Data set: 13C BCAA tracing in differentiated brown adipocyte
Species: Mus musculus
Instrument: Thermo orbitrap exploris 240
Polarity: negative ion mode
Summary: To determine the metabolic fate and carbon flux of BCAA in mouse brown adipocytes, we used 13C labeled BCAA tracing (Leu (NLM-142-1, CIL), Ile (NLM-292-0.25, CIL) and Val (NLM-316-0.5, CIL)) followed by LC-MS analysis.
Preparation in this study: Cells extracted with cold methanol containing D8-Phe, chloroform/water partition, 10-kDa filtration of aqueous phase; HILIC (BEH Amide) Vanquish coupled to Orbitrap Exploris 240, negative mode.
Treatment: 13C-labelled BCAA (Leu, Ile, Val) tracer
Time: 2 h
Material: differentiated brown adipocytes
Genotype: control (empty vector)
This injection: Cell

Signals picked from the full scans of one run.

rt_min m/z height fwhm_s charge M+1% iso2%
7.84 288.0060 2.2e5 5 - - -
7.84 452.0363 2.1e5 3 - - -
7.84 380.9990 1.8e5 2 - - -
7.84 174.9374 1.7e5 4 - - -
7.84 465.0282 1.4e5 4 - - -
7.84 278.9677 1.2e5 4 - - -
7.84 315.0124 1.1e5 3 - - -
7.84 382.0557 1.1e5 3 - - -
7.84 120.9809 1.0e5 4 - - -
7.84 247.9845 8.6e4 6 - - -
7.84 270.9255 8.1e4 6 - - -
7.84 252.9148 7.8e4 5 - - -
7.84 211.0256 7.7e4 3 - - -
7.84 382.0418 7.6e4 3 - - -
7.84 282.5581 7.0e4 4 - - -
7.85 118.9986 5.8e5 3 - - -
7.85 776.0839 3.4e5 3 - - -
7.85 798.0661 2.2e5 3 1 29 -
7.85 378.9945 2.1e5 3 - - -
7.85 399.0095 1.2e5 3 - - -
7.85 238.9055 1.1e5 6 - - -
7.85 415.9900 1.1e5 3 - - -
7.85 307.9966 1.0e5 5 - - -
7.85 470.0469 9.1e4 4 - - -
7.85 394.9782 8.9e4 3 - - -
7.85 820.0483 8.7e4 4 - - -
7.85 643.0251 7.2e4 3 - - -
7.86 154.9751 4.4e5 7 - - -
7.86 232.9524 2.5e5 6 - - -
7.86 314.0137 2.2e5 7 - - -
7.86 455.0472 2.1e5 4 1 12 -
7.86 303.0835 1.8e5 3 - - -
7.86 347.0393 1.7e5 7 1 14 -
7.86 291.0835 1.2e5 5 - - -
7.86 268.0133 6.8e4 3 - - -
7.88 208.0454 9.5e5 7 1 7 4
7.88 205.0354 8.4e5 7 1 9 10
7.88 191.0197 4.1e5 8 1 9 -
7.88 314.9654 3.8e5 5 - - -
7.88 297.0036 2.5e5 3 - - -
7.88 189.0405 1.1e5 5 - - -
7.88 181.9860 1.1e5 7 - - -
7.88 313.9691 8.1e4 7 - - -
7.88 312.9456 7.6e4 5 - - -
7.88 209.0091 7.4e4 3 - - -
7.89 236.0235 7.2e5 3 1 7 -
7.89 587.0300 4.9e5 6 1 19 4
7.89 467.0350 1.8e5 4 - - -
7.89 129.0194 1.3e5 4 - - -
7.89 609.0122 7.1e4 4 - - -
7.91 271.0573 3.5e5 3 - - -
7.91 260.0413 3.2e5 3 - - -
7.91 273.0382 1.0e5 6 - - -
7.92 175.0248 2.5e5 4 - - -
7.93 359.0638 4.4e5 4 1 11 -
7.93 168.9909 1.9e5 8 - - -
7.93 441.0672 1.2e5 4 - - -
7.93 218.0306 7.6e4 3 - - -
7.95 208.9346 4.3e5 9 - - -
7.95 210.9316 1.7e5 8 - - -
7.96 561.1082 1.5e5 3 - - -
7.99 354.0608 8.6e5 4 1 11 -
7.99 278.0006 2.9e5 11 - - -
7.99 376.0428 1.8e5 3 - - -
7.99 398.0249 8.2e4 4 - - -
8.00 588.0753 1.8e5 3 - - -
8.00 146.9660 1.1e5 10 - - -
8.02 313.9311 4.6e5 9 1 19 11
8.02 232.9791 1.9e5 12 - - -
8.02 154.9474 1.5e5 17 - - -
8.02 196.9943 1.3e5 22 - - -
8.02 173.9574 1.2e5 22 1 15 -
8.02 232.9247 1.1e5 10 - - -
8.02 305.0232 7.6e4 18 - - -
8.02 174.9548 7.4e4 17 - - -
8.03 259.0225 3.9e5 6 1 8 -
8.03 179.0381 1.6e5 37 - - -
8.03 580.0590 1.4e5 4 - - -
8.03 246.9812 1.0e5 18 - - -
8.03 237.9502 9.6e4 10 - - -
8.03 181.0094 7.4e4 21 - - -
8.05 204.0149 1.6e5 3 - - -
8.05 207.0420 1.0e5 3 - - -
8.05 275.0886 8.4e4 3 - - -
8.05 341.0250 7.1e4 5 - - -
8.06 426.0219 7.0e5 7 1 11 -
8.06 448.0040 1.5e5 6 1 9 -
8.06 677.1129 1.2e5 3 1 19 -
8.06 438.0206 8.5e4 3 - - -
8.07 117.0194 6.5e5 5 1 9 10
8.07 161.0091 2.9e5 6 1 11 16
8.07 166.9750 2.8e5 4 - - -
8.07 244.9524 1.2e5 4 - - -
8.07 322.0448 1.0e5 5 - - -
8.10 310.9576 8.2e5 3 - - -
8.10 78.9590 7.3e5 8 - - -
8.10 254.9004 3.8e5 4 - - -
8.10 261.0729 3.5e5 3 - - -
8.10 214.9419 3.3e5 5 - - -
8.10 388.9067 1.7e5 6 1 16 12
